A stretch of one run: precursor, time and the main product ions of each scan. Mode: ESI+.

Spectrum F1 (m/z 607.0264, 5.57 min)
525.2839 5
437.2333 6
393.2058 5
375.1954 4
287.1449 3
283.1764 4
265.1655 3
239.1476 4
232.1292 8
221.1374 17
218.0962 4
210.1148 5
199.1250 6
188.1014 15
178.1141 5
177.1116 62
175.0957 4
174.0733 8
168.1060 6
166.0888 24
155.0972 17
146.0939 12
144.0760 25
139.0507 5
134.0893 4
133.0852 100
131.0631 4
124.0803 16
113.0608 4
111.0735 5
102.0671 28

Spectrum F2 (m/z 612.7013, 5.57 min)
507.2782 6
437.2375 7
393.2140 5
349.1822 6
331.1742 5
265.1654 6
254.1411 6
239.1460 6
232.1283 10
222.1438 5
221.1375 20
210.1134 12
199.1233 7
188.1013 18
178.1137 8
177.1112 57
175.0934 8
166.0893 26
160.0452 5
159.0993 5
155.0978 16
146.0928 20
144.0761 39
138.0329 5
134.0895 6
133.0851 100
124.0797 21
102.0676 24

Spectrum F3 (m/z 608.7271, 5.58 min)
309.2046 3
221.1499 9
210.1227 3
199.1313 4
188.1140 5
178.1218 3
177.1202 53
175.1030 5
168.1128 4
166.0963 5
159.1080 4
155.1061 23
146.0994 28
144.0822 14
134.0952 10
133.0915 100
131.0745 7
124.0852 37
117.0975 5
115.0806 4
113.0669 4
111.0781 4
102.0719 37

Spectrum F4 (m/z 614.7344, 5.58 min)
551.3251 4
525.3148 7
463.2711 4
437.2531 8
393.2265 4
349.1974 3
265.1738 4
232.1424 4
221.1468 22
210.1228 6
199.1331 6
190.1272 5
188.1109 12
178.1232 7
177.1194 66
175.1033 6
168.1131 6
166.0976 21
159.1071 3
155.1053 11
149.0930 5
146.1000 24
144.0829 32
143.0756 4
134.0956 4
133.0915 100
131.0753 8
124.0863 23
117.0948 5
113.0662 4
102.0720 35

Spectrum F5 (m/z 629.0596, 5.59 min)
613.3655 10
611.3472 8
525.3054 9
481.2875 8
375.2118 10
331.1860 8
265.1764 10
254.1528 12
243.1622 9
232.1396 11
221.1488 23
210.1245 15
190.1299 10
188.1108 45
182.0673 11
177.1196 99
166.0965 48
155.1046 14
146.0992 21
144.0829 80
133.0920 100
124.0871 15
102.0718 17

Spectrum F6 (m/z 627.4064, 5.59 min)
625.0644 7
624.0618 25
437.2497 12
331.1898 8
265.1787 15
232.1394 12
221.1479 21
210.1251 18
199.1347 7
196.0935 9
188.1104 32
182.0668 6
178.1223 9
177.1192 76
168.1146 9
166.0964 39
155.1068 15
146.1004 13
144.0835 46
138.0379 14
134.0934 10
133.0918 100
124.0855 18
122.0679 8
102.0721 20

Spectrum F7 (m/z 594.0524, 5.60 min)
553.9829 6
483.0723 6
451.2913 7
437.2536 6
393.2262 8
358.6844 6
331.2280 9
299.6797 6
261.0822 6
245.0860 7
232.1372 7
221.1448 6
199.1008 6
195.0922 7
188.1125 8
182.0663 7
178.1193 14
177.1487 6
177.1188 52
168.1161 12
166.0944 14
156.1082 7
155.1039 21
146.0982 6
144.0827 21
137.0668 6
135.1073 8
133.0918 100
132.9900 6
130.0697 7
130.0538 7
124.0856 29
121.0736 6
111.0762 10
110.0760 8
102.0723 28

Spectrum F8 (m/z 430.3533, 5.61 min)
430.3526 100
428.3442 5
394.1540 4
369.1256 4
337.2133 4
300.2012 4
285.0570 4
274.2333 5
273.2323 9
261.1287 4
255.2211 7
233.0828 5
207.0702 4
201.1068 4
191.0591 4
187.1611 4
178.1220 5
163.1206 4
161.1400 10
160.0579 4
159.1255 7
156.1091 5
149.1036 4
148.1246 4
145.1112 4
141.0072 4
136.0501 5
131.0788 5
128.1101 4
128.0763 34
128.0471 5
122.1051 4
114.0961 4
112.9968 5
107.0869 4
100.0797 7

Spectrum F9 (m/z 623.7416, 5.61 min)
622.0623 100
540.0331 11
478.0133 5
133.0921 6

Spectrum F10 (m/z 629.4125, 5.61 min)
613.3662 5
569.3409 7
525.3113 4
481.2845 5
437.2553 7
419.2443 3
393.2311 6
349.1984 6
261.1447 4
232.1431 5
221.1494 17
210.1264 6
199.1309 11
199.1053 5
190.1313 7
188.1114 15
178.1241 10
177.1210 59
175.1037 7
168.1155 9
166.0981 20
159.1116 4
155.1062 15
146.1009 18
144.0831 37
134.0955 9
133.0922 100
131.0752 6
129.1113 4
124.0871 25
117.0964 4
110.0767 4
103.0757 3
102.0724 30

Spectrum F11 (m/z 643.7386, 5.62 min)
613.3665 7
525.3131 7
437.2531 9
393.2288 10
350.2024 7
331.1882 8
287.1590 9
265.1774 8
254.1556 9
232.1400 15
221.1481 27
210.1272 16
188.1118 28
182.0680 11
178.1225 16
177.1205 80
168.1162 9
166.0983 49
155.1066 10
146.1003 13
144.0844 55
139.0589 8
138.0394 8
134.0949 7
133.0923 100
131.0765 11
124.0874 12
102.0718 7

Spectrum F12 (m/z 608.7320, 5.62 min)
581.0809 11
513.5292 9
449.7750 11
419.2509 15
358.9651 11
358.1884 10
331.1960 12
287.1609 13
265.1787 13
263.1498 10
231.8342 10
226.7504 11
210.1266 13
204.0861 10
189.7727 10
181.0709 10
177.1219 100
167.1024 9
166.0992 10
160.0562 11
155.1067 18
146.1004 34
144.0848 27
138.0257 9
134.0967 17
133.0925 70
131.0754 15
129.1095 14
124.0869 57
120.0839 22
117.0945 12
111.0779 13
102.0727 85

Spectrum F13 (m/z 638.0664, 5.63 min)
602.0368 5
595.3432 3
437.2443 5
435.2302 3
393.2147 3
331.1829 3
305.1659 3
232.1348 3
221.1438 11
210.1201 4
188.1068 9
178.1201 3
177.1166 43
175.0999 7
168.1116 6
166.0938 17
155.1036 19
146.0973 18
144.0805 19
137.0665 6
134.0921 7
133.0888 100
131.0722 5
124.0833 27
122.0669 3
117.0924 5
113.0610 4
111.0758 6
102.0697 35

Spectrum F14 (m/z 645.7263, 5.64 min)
644.0248 13
643.7018 6
643.3674 6
569.3186 6
525.2961 10
481.2755 5
479.2603 4
437.2460 9
435.2291 5
393.2191 7
305.1658 5
287.1516 7
283.1853 5
265.1722 6
232.1344 5
221.1435 17
219.1298 5
210.1205 5
199.1303 7
190.1249 4
188.1062 16
178.1207 5
177.1161 58
175.1011 12
168.1109 8
166.0945 21
155.1028 9
151.0578 5
146.0974 17
144.0794 37
134.0896 6
133.0892 100
131.0733 13
124.0834 30
110.0741 5
102.0696 38

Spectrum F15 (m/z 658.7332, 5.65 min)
569.3280 9
419.2353 7
393.2196 7
375.2031 9
309.1993 7
265.1708 14
232.1340 20
221.1414 24
210.1212 17
204.0772 7
199.1302 11
188.1083 35
178.1190 7
177.1156 79
175.0992 7
168.1126 8
166.0938 54
160.0482 13
155.1028 17
146.0975 21
144.0804 71
139.0333 7
138.0376 12
137.0630 9
133.0889 100
124.0829 26
102.0696 19

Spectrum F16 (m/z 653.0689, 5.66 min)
613.3334 4
435.2252 4
419.2323 4
331.1744 5
309.1963 4
287.1486 5
265.1703 5
254.1465 4
243.1207 4
233.0702 4
232.1314 4
221.1403 12
218.1019 5
210.1174 5
207.1131 5
199.1255 11
191.7681 5
188.1051 10
178.1177 10
177.1142 62
175.0969 9
168.1093 10
166.0921 24
159.1023 5
155.1002 29
146.0946 28
144.0789 26
142.0936 4
137.0643 8
134.0901 7
133.0873 100
131.0716 9
124.0819 35
120.0788 4
117.0923 10
102.0690 46

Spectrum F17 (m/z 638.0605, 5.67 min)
613.3311 7
611.3364 7
602.0321 31
582.0231 9
538.0103 11
444.2235 9
328.1618 8
327.2119 9
307.1246 8
285.1757 9
226.1676 8
221.1412 13
210.1225 7
199.1275 9
196.0853 12
188.1055 11
187.1014 10
178.1153 9
177.1142 42
175.0974 11
169.1452 7
168.1104 14
166.0923 20
156.1032 8
155.1012 17
151.0706 7
146.0956 35
144.0803 26
137.0671 8
134.0899 10
133.0876 100
131.0729 9
124.0835 32
120.0773 13
117.0941 10
102.0687 58

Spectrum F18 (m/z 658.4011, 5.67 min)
639.3735 5
437.2420 7
393.2143 10
375.1980 5
331.1726 5
287.1526 5
266.1749 5
254.1500 4
239.1532 5
222.1426 5
221.1418 17
210.1178 9
199.1270 11
190.1214 6
188.1076 6
178.1161 5
177.1139 57
175.0976 7
168.1097 7
166.0923 23
155.0996 24
149.0835 6
146.0947 17
144.0790 26
134.0896 5
133.0869 100
131.0701 7
129.1055 5
124.0812 22
117.0921 6
111.0717 5
102.0688 19

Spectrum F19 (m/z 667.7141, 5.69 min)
623.0112 8
622.0109 35
569.3048 4
539.9881 4
481.2585 4
371.2209 4
283.1639 4
265.1549 6
258.0994 4
243.1458 4
232.1176 4
221.1295 11
203.1186 3
199.1203 4
190.1137 6
188.0956 4
185.1065 3
178.1088 7
177.1066 56
175.0916 10
168.1011 5
166.0834 12
159.0964 3
155.0939 20
146.0899 21
144.0724 13
142.0886 4
137.0586 4
135.0885 8
133.0815 100
131.0654 9
124.0772 34
115.0721 4
113.0560 5
111.0683 6
102.0643 44

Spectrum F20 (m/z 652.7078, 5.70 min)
602.0062 10
398.6927 10
339.1957 11
331.1591 13
318.1887 9
287.1388 14
258.1032 10
243.1192 10
232.1184 12
221.1319 23
213.0781 9
204.7686 10
200.1247 10
199.1168 30
190.1105 9
186.1167 9
178.1129 10
177.1059 100
173.1198 16
166.0877 25
164.0956 12
155.0940 55
146.0892 33
144.0748 20
142.0886 18
136.0731 14
134.0838 22
133.0815 82
131.0633 10
129.0924 12
124.0783 42
120.0741 10
117.0891 15
111.0698 9
110.0672 13
102.0640 50

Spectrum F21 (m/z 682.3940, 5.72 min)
622.0143 5
437.2589 3
429.3025 3
397.2321 4
393.1975 5
375.1949 4
309.1904 3
266.1618 3
265.1569 5
234.1135 3
221.1322 7
219.1174 5
210.1115 14
199.1240 6
188.0994 11
182.0544 4
178.1113 9
177.1076 58
175.0915 7
168.0991 9
166.0858 17
160.0396 4
155.0950 18
146.0897 29
144.0731 14
136.0691 4
134.0841 5
133.0828 100
131.0626 5
125.0791 4
124.0770 29
120.0769 4
117.0893 4
113.0583 7
111.0702 6
102.0650 38

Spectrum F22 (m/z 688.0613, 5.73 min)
602.0109 9
582.0001 6
570.3069 6
539.9924 6
393.2008 6
367.1949 5
349.1767 6
347.1611 6
309.1836 7
287.1419 5
283.1677 10
265.1603 9
254.1414 7
240.1221 5
232.1238 7
221.1325 12
210.1114 11
201.1110 6
199.1202 8
188.0960 14
178.1109 23
177.1082 74
168.1048 9
166.0859 28
155.0945 11
146.0891 16
144.0740 35
138.0270 6
134.0858 13
133.0824 100
131.0635 7
124.0770 19
120.0764 6
117.0867 9
111.0690 7
102.0662 17

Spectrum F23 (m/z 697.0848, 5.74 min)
455.2202 5
356.1465 9
310.1896 4
265.1610 6
256.1216 5
235.1122 4
232.1349 4
229.1177 8
226.1203 5
221.1375 8
210.1164 8
200.0951 4
196.0867 5
190.1170 5
188.1019 17
182.0590 5
178.1189 5
177.1114 45
175.0921 10
168.1051 5
166.0887 17
164.1083 4
161.1170 4
159.0948 5
155.0978 21
152.0561 4
146.0935 26
144.0756 20
135.0983 5
134.0882 8
133.0856 100
131.0664 6
124.0809 31
117.0909 7
113.0599 6
102.0675 26

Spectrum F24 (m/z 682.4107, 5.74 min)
623.9797 6
622.0243 12
610.7977 6
587.2743 8
513.3081 8
330.1724 6
295.1371 6
265.1668 12
255.1428 6
242.1828 6
233.1098 8
232.1302 7
219.1494 6
219.1246 9
209.0977 9
199.1259 8
188.1068 10
182.0442 6
178.1140 8
177.1119 43
175.0932 11
173.0973 7
159.1017 9
155.0979 27
146.0929 26
138.0293 9
134.0905 15
133.0855 100
124.0809 21
120.0816 10
117.0901 7
111.0741 10
110.0618 6
103.0742 6
102.0671 41
86.1040 6

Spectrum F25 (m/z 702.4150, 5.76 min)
644.0063 12
622.0136 9
613.3316 11
525.2833 12
481.2576 10
437.2287 9
419.2350 15
309.1880 12
287.1448 14
284.1884 8
260.1056 8
254.1419 9
243.1252 10
233.1008 10
221.1366 35
210.1135 15
199.1259 10
190.1173 11
188.1033 12
178.1134 22
177.1113 100
175.0958 14
168.1065 19
166.0880 24
165.0860 9
159.1007 16
155.1001 28
149.0842 8
146.0943 29
144.0763 69
134.0888 19
133.0852 100
131.0650 13
129.1002 10
124.0819 37
102.0666 35

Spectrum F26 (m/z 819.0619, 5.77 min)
813.4008 6
756.3628 6
622.2897 10
521.7319 6
465.2308 13
436.2309 23
408.2340 18
399.2281 5
382.2097 6
366.1954 9
365.1903 25
346.1784 8
338.1987 8
337.1966 19
337.1630 6
319.1693 27
318.1645 100
301.1566 7
300.1559 26
282.1425 11
280.1379 5
266.1253 6
245.1272 7
238.1278 6
231.0977 6
221.1130 26
209.1029 10
203.1009 9
199.1059 38
185.0883 11
181.1051 12
171.1124 30
155.0914 5
153.0984 6
120.0808 39
110.0715 22

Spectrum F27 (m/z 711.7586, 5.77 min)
701.3807 6
622.0248 6
569.3139 5
330.1435 5
265.1599 5
221.1378 17
219.1227 6
210.1148 16
201.1190 6
199.1260 10
190.1165 5
188.1009 13
182.0622 10
178.1160 8
177.1111 65
175.0974 7
174.0715 5
168.1069 7
166.0880 8
161.1131 5
155.0985 32
146.0926 22
144.0762 16
138.0309 9
134.0888 10
133.0848 100
132.0741 8
131.0686 11
129.1041 6
124.0798 43
122.0626 5
120.0780 11
117.0890 5
113.0610 5
110.0697 8
102.0669 45

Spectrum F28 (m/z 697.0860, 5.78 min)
672.7221 19
626.4250 13
622.0297 14
602.0214 14
573.8849 16
560.2480 13
550.9897 16
501.1717 14
465.7537 16
455.2224 16
422.9189 13
417.0326 13
321.1700 14
308.0783 14
298.1555 14
297.1675 18
265.1660 19
221.1365 24
218.0943 23
211.1377 16
203.1420 17
199.1082 44
193.1096 14
187.0890 14
177.1113 82
177.0873 20
159.0990 14
155.0985 49
146.0934 24
144.0747 21
133.0841 100
129.0996 18
124.0791 27
119.0516 15
115.0746 14
102.0683 50

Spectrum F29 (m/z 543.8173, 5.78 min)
525.2880 7
481.2592 6
437.2318 7
393.2119 8
331.1709 4
277.0952 5
222.1375 4
221.1379 14
210.1165 5
196.0841 8
188.1005 7
182.0579 8
178.1154 6
177.1108 56
175.0954 7
174.0697 5
168.1068 5
166.0888 18
160.0469 4
159.1020 6
155.0988 14
152.0602 7
147.0383 4
146.0929 20
144.0766 20
142.0388 4
137.0621 5
134.0892 11
133.0857 100
131.0705 6
125.0816 5
124.0800 46
122.0621 4
117.0895 8
111.0715 8
102.0672 46

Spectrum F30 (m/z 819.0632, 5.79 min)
622.2913 12
493.2503 7
466.2404 5
465.2304 8
437.2302 5
436.2312 17
418.2193 5
408.2338 13
366.1928 5
365.1915 21
338.2019 5
338.1660 5
337.1950 19
337.1598 4
319.1685 21
318.1648 100
309.1688 5
300.1528 8
283.1490 7
282.1430 14
266.1272 9
245.1265 8
238.1289 6
221.1132 20
209.1032 12
203.1004 9
200.1078 6
199.1071 42
185.0908 10
181.1065 14
171.1126 23
164.1143 5
136.0741 5
120.0796 26
110.0710 28
102.0551 6

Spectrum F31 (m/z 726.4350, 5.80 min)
546.7934 6
523.2681 6
375.2011 6
327.2064 5
283.1823 7
265.1595 14
254.1398 6
246.1678 6
243.1521 7
233.1644 5
221.1367 20
199.1225 9
190.1169 10
188.1012 15
181.0639 6
178.1147 12
177.1114 62
175.0954 18
168.1078 19
167.0944 8
166.0887 12
156.1032 6
155.0972 36
146.0924 33
144.0758 16
143.0705 7
139.0525 7
134.0889 15
133.0851 100
131.0704 5
130.0499 5
124.0811 31
117.0911 9
116.0817 9
111.0701 9
102.0668 38

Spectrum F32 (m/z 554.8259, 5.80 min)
551.2981 5
525.2897 8
481.2586 4
405.7120 4
393.2074 6
375.1942 4
277.0921 5
243.1184 5
239.1450 5
221.1355 18
199.1221 5
196.0840 6
190.1201 4
188.1020 12
187.0967 4
182.0579 4
178.1160 6
177.1113 46
174.0714 9
168.1050 11
166.0891 24
161.0625 5
160.0456 5
159.0994 4
155.0978 16
152.0558 5
147.0368 4
146.0923 36
144.0757 19
138.0315 4
137.0616 5
134.0878 8
133.0851 100
124.0800 30
117.0899 4
102.0670 34

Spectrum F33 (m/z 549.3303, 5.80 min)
525.2827 9
463.2408 5
393.2086 11
375.2050 7
349.1812 6
265.1634 6
243.1134 6
233.0711 5
221.1370 25
199.1233 9
199.0863 6
196.0838 8
190.1180 10
188.1035 8
182.0640 6
178.1135 7
177.1114 50
174.0689 7
168.1062 11
166.0882 15
160.0432 7
155.0982 21
147.0358 7
146.0929 28
144.0762 39
138.0315 5
137.0640 7
134.0890 8
133.0856 100
131.0688 10
124.0801 40
117.0895 6
113.0597 6
111.0742 7
103.0641 5
102.0672 54

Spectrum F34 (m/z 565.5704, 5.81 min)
525.2858 9
481.2614 12
435.2226 11
393.2147 9
375.1948 11
331.1716 7
265.1640 9
233.0667 9
232.1283 8
221.1366 18
210.1157 19
207.0522 7
199.0903 8
196.0856 8
188.1014 32
178.1161 9
177.1115 76
174.0719 9
168.1038 9
166.0885 30
155.0988 13
152.0576 15
147.0374 12
146.0933 30
144.0768 70
138.0317 14
137.0615 7
134.0886 9
133.0854 100
131.0633 10
124.0800 35
102.0662 28

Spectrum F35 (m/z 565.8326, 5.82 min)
525.2833 11
481.2617 7
437.2318 5
393.2073 5
391.1914 4
331.1744 5
265.1625 7
254.1403 4
251.0785 6
243.1183 5
221.1389 13
199.0928 7
196.0853 7
188.1038 13
182.0583 7
178.1148 6
177.1114 67
175.0946 11
174.0698 8
168.1057 9
166.0885 18
159.0989 5
155.0984 13
152.0608 6
147.0371 8
146.0931 46
144.0757 42
138.0320 8
137.0633 8
134.0891 11
133.0858 100
131.0676 9
124.0804 48
122.0643 4
113.0593 5
102.0670 42

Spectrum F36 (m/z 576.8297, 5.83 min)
576.8235 8
569.3118 9
525.2892 8
481.2603 10
479.2464 8
437.2356 8
393.2110 7
375.1957 7
232.1277 14
221.1378 29
210.1150 16
204.0711 12
199.0928 12
188.1006 25
182.0584 8
178.1156 11
177.1117 100
175.0928 13
174.0702 9
168.1063 17
166.0900 42
155.0998 9
152.0596 12
146.0927 26
144.0763 65
139.0498 10
138.0313 8
135.1003 7
134.0880 10
133.0854 86
124.0801 25
122.0620 9
102.0671 31

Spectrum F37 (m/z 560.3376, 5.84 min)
525.2894 11
481.2597 8
393.2047 17
350.1877 7
349.1766 6
331.1681 8
265.1596 8
262.1225 7
221.1377 20
219.1227 7
210.1131 8
207.0551 7
199.1290 11
196.0851 6
190.1210 10
188.1006 15
182.0540 8
178.1175 12
177.1116 47
175.0938 9
174.0724 8
166.0887 26
160.0440 12
157.0836 9
155.0973 24
147.0397 8
146.0926 37
144.0751 25
135.0976 6
134.0911 8
133.0856 100
131.0707 6
124.0798 32
113.0579 9
111.0701 13
102.0667 60

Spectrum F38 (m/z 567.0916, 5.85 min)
525.2906 6
516.1808 5
481.2642 4
438.2439 4
358.1707 4
284.1407 5
265.1687 4
251.0791 5
240.1104 4
239.1555 4
221.1338 13
210.1160 7
209.1035 5
199.1231 5
196.0816 7
195.0952 5
188.1058 8
182.0582 6
177.1115 79
168.1042 5
166.0863 9
160.0454 6
159.1045 6
155.0977 25
147.0379 5
146.0929 33
144.0769 19
139.0722 5
133.0858 100
131.0695 5
124.0801 50
117.0910 5
115.0716 4
113.0592 9
111.0715 8
102.0670 64

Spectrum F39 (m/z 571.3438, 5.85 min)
569.3135 9
551.2958 5
437.2350 8
393.2061 11
375.1931 5
310.1927 5
265.1616 7
233.0683 7
232.1289 5
221.1375 19
210.1133 7
204.0713 5
190.1150 6
189.0445 5
188.1019 8
182.0549 8
178.1169 5
177.1109 55
175.0923 8
174.0713 5
168.1062 6
166.0881 15
159.1004 7
155.0977 14
151.0559 5
146.0931 24
144.0761 23
143.0658 7
137.0608 6
134.0869 7
133.0856 100
131.0662 6
124.0801 37
117.0907 12
111.0728 6
102.0682 52

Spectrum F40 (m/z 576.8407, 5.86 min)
525.2921 4
482.2647 3
393.2072 4
309.1896 4
265.1663 3
221.1382 12
219.1204 5
210.1153 5
199.1254 3
190.1179 4
188.1018 8
178.1131 5
177.1115 49
175.0952 6
168.1075 10
166.0876 12
159.1007 3
155.0976 19
152.0581 5
146.0928 28
144.0757 13
137.0616 4
134.0904 4
133.0854 100
131.0663 4
124.0798 34
117.0915 4
115.0748 4
113.0591 3
111.0727 5
102.0673 46

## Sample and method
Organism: Homo sapiens
Instrument: maXis
Method: aqueous extract, maXis
Material: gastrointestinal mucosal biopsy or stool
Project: Human dataset
